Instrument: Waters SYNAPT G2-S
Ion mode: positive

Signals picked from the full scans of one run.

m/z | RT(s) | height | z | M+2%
389.1913 | 1285 | 4.0e2 | - | -
681.4877 | 1285 | 4.0e2 | - | -
604.5345 | 1285 | 4.0e2 | - | -
717.3635 | 1288 | 7.6e2 | - | -
685.4357 | 1288 | 7.3e2 | - | -
351.1419 | 1288 | 6.1e2 | - | -
805.4171 | 1288 | 6.0e2 | - | -
644.4924 | 1288 | 5.2e2 | - | -
577.5168 | 1288 | 5.2e2 | - | -
761.3807 | 1288 | 5.0e2 | - | -
460.4779 | 1288 | 4.4e2 | - | -
605.3859 | 1288 | 4.3e2 | - | -
831.6748 | 1293 | 8.1e2 | - | -
523.4701 | 1293 | 7.4e2 | - | -
781.1585 | 1293 | 6.6e2 | - | -
244.7869 | 1293 | 5.8e2 | - | -
340.3933 | 1293 | 5.8e2 | - | -
128.1185 | 1293 | 5.5e2 | - | -
428.3706 | 1293 | 4.6e2 | - | -
234.1856 | 1293 | 4.4e2 | - | -
459.2701 | 1293 | 4.2e2 | - | -
787.5928 | 1297 | 8.5e2 | - | -
454.6040 | 1297 | 7.5e2 | - | -
841.6704 | 1297 | 7.2e2 | - | -
479.2748 | 1297 | 5.9e2 | - | -
817.6747 | 1297 | 5.8e2 | - | -
556.4406 | 1297 | 5.7e2 | - | -
103.9561 | 1297 | 4.9e2 | - | -
186.1851 | 1297 | 4.4e2 | - | -
116.8915 | 1297 | 4.1e2 | - | -
417.0333 | 1297 | 3.9e2 | - | -
135.1204 | 1297 | 3.8e2 | - | -
733.5362 | 1297 | 3.5e2 | - | -
429.2987 | 1297 | 3.3e2 | - | -
845.6948 | 1302 | 1.2e3 | - | -
673.3428 | 1302 | 7.7e2 | - | -
844.6901 | 1302 | 5.7e2 | - | -
824.7676 | 1302 | 5.4e2 | - | -
537.4844 | 1302 | 5.4e2 | - | -
431.0849 | 1302 | 5.3e2 | - | -
677.4631 | 1302 | 5.1e2 | - | -
745.5528 | 1302 | 5.1e2 | - | -
272.2580 | 1302 | 4.4e2 | - | -
693.4513 | 1305 | 7.7e2 | - | -
740.4608 | 1305 | 6.2e2 | - | -
225.1948 | 1305 | 5.4e2 | - | -
780.1582 | 1309 | 9.8e2 | - | -
761.3954 | 1309 | 7.8e2 | - | -
459.2791 | 1309 | 6.9e2 | - | -
207.1861 | 1309 | 5.0e2 | - | -
799.6114 | 1309 | 3.9e2 | - | -
158.1544 | 1309 | 3.7e2 | - | -
817.6514 | 1314 | 1.1e3 | - | -
664.4426 | 1314 | 8.5e2 | - | -
783.1468 | 1314 | 6.5e2 | - | -
591.3824 | 1314 | 6.3e2 | - | -
212.1643 | 1314 | 4.6e2 | - | -
179.0355 | 1314 | 4.4e2 | - | -
633.4320 | 1314 | 4.0e2 | - | -
287.1254 | 1314 | 3.9e2 | - | -
327.0787 | 1314 | 3.7e2 | - | -
763.2062 | 1317 | 8.2e2 | - | -
393.2083 | 1317 | 7.7e2 | - | -
731.1213 | 1317 | 7.1e2 | - | -
607.3801 | 1317 | 6.9e2 | - | -
402.4075 | 1317 | 5.3e2 | - | -
703.4926 | 1317 | 4.7e2 | - | -
813.6019 | 1317 | 4.6e2 | - | -
848.7713 | 1317 | 4.1e2 | - | -
815.6355 | 1322 | 1.1e3 | 1 | -
211.1802 | 1322 | 6.5e2 | - | -
842.6654 | 1322 | 5.9e2 | - | -
649.4189 | 1322 | 5.6e2 | - | -
367.1557 | 1322 | 5.3e2 | - | -
561.3807 | 1322 | 3.5e2 | - | -
465.3434 | 1326 | 7.4e2 | - | -
457.3006 | 1326 | 5.4e2 | - | -
847.6915 | 1326 | 5.3e2 | - | -
331.1512 | 1326 | 5.3e2 | - | -
802.6301 | 1326 | 4.5e2 | - | -
504.1060 | 1330 | 6.6e2 | - | -
761.5902 | 1330 | 5.7e2 | - | -
429.3176 | 1330 | 5.1e2 | - | -
411.1796 | 1330 | 4.3e2 | - | -
323.1279 | 1330 | 4.2e2 | - | -
793.5373 | 1330 | 4.0e2 | - | -
415.2804 | 1330 | 3.9e2 | - | -
239.1486 | 1330 | 3.6e2 | - | -
787.6114 | 1334 | 7.8e2 | - | -
523.2989 | 1334 | 7.1e2 | - | -
760.5763 | 1334 | 5.3e2 | - | -
379.1927 | 1334 | 4.8e2 | - | -
335.1675 | 1334 | 4.3e2 | - | -
835.5955 | 1334 | 4.0e2 | - | -
617.4314 | 1334 | 3.7e2 | - | -
818.6625 | 1338 | 9.2e2 | - | -
841.6505 | 1338 | 6.3e2 | - | -
762.2323 | 1338 | 6.1e2 | - | -
733.5235 | 1338 | 4.5e2 | - | -
748.5519 | 1338 | 4.2e2 | - | -
